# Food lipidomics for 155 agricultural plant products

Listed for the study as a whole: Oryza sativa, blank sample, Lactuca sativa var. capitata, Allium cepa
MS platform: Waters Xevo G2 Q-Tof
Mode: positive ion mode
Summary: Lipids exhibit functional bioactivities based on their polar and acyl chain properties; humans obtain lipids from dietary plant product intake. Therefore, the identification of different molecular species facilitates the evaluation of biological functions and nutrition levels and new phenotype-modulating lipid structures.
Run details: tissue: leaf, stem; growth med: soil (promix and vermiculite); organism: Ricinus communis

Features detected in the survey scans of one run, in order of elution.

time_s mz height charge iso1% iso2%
418 1441.0180 3.3e2 - - -
418 644.5992 2.9e2 - - -
418 1383.9861 1.5e3 1 92 33
418 758.5610 1.4e3 - - -
418 886.7486 1.4e3 - - -
418 391.2884 1.3e3 - - -
418 808.5624 1.1e3 - - -
418 188.9590 8.4e2 - - -
418 612.5910 7.4e2 1 40 -
418 780.5671 6.1e2 - - -
418 596.5563 5.8e2 - - -
418 1441.9853 4.6e2 - - -
418 552.4223 4.0e2 - - -
419 391.2816 1.2e3 - - -
419 877.7231 7.4e2 - - -
419 711.6303 7.3e2 - - -
419 754.6847 4.1e2 - - -
419 649.5989 3.4e2 - - -
419 410.3849 2.9e2 - - -
419 846.2932 1.6e3 1 77 -
419 876.7000 1.5e3 - - -
419 712.6357 1.4e3 - - -
419 595.5653 1.4e3 - - -
419 1449.9750 1.3e3 1 88 34
419 784.5741 9.4e2 - - -
419 580.4674 6.4e2 - - -
419 719.5968 4.8e2 - - -
419 1382.0196 3.7e2 - - -
420 728.6787 1.3e3 1 71 -
420 771.6853 8.9e2 - - -
420 756.5458 7.4e2 - - -
420 1471.9687 7.1e2 1 74 -
420 731.6569 6.7e2 - - -
420 603.5426 6.4e2 - - -
420 575.5080 4.2e2 - - -
420 1062.8416 3.7e2 - - -
420 728.6669 1.4e3 1 65 -
420 191.1800 8.2e2 - - -
420 163.1481 7.3e2 - - -
420 711.6428 6.1e2 - - -
420 257.2262 3.8e2 - - -
420 139.1262 3.4e2 - - -
420 135.1176 3.2e2 - - -
420 381.3509 2.8e2 - - -
421 742.6833 1.9e3 - - -
421 722.6636 1.6e3 1 59 -
421 784.6973 1.2e3 - - -
421 746.6848 9.0e2 1 71 -
421 259.2400 7.4e2 - - -
421 409.3804 7.4e2 - - -
421 203.1796 6.7e2 - - -
421 716.5349 6.2e2 - - -
421 754.7197 4.6e2 - - -
421 1189.9345 4.1e2 - - -
421 245.2255 3.1e2 - - -
422 619.6153 2.0e3 - - -
422 885.7126 1.1e3 - - -
422 580.4574 8.5e2 - - -
422 1061.8589 8.0e2 - - -
422 743.5349 5.2e2 - - -
423 636.6484 1.3e3 - - -
423 745.5216 9.7e2 1 59 -
423 149.0248 8.3e2 - - -
423 1188.9500 5.3e2 - - -
423 856.5131 1.8e3 - - -
423 620.6265 1.0e3 - - -
423 217.1999 7.0e2 - - -
423 177.1633 6.6e2 - - -
423 935.8301 5.1e2 - - -
424 759.5667 6.6e2 - - -
424 637.6424 6.0e2 - - -
424 279.1601 4.5e2 - - -
424 129.1017 4.4e2 - - -
424 893.5501 1.1e3 - - -
424 747.6081 9.1e2 - - -
424 714.5091 7.3e2 - - -
424 780.5520 6.4e2 - - -
424 712.6496 5.5e2 - - -
424 219.1738 3.3e2 - - -
425 864.7089 1.6e3 1 54 29
425 782.6742 6.1e2 - - -
425 551.4272 3.5e2 - - -
425 732.6441 3.4e2 - - -
425 785.7143 2.9e2 - - -
425 934.8070 1.1e3 - - -
425 537.4363 9.8e2 - - -
425 886.7421 8.1e2 - - -
425 338.3444 5.6e2 - - -
425 859.5207 4.6e2 - - -
425 1015.7586 4.3e2 - - -
425 895.5486 3.9e2 - - -
425 591.5988 3.8e2 - - -
425 692.5228 3.7e2 - - -
425 887.7625 3.3e2 - - -
425 906.7141 3.2e2 - - -
425 1473.9624 3.0e2 - - -
425 897.5379 3.0e2 - - -
425 554.4399 2.9e2 - - -
425 391.2837 1.6e3 1 29 -
425 170.1299 1.2e3 - - -
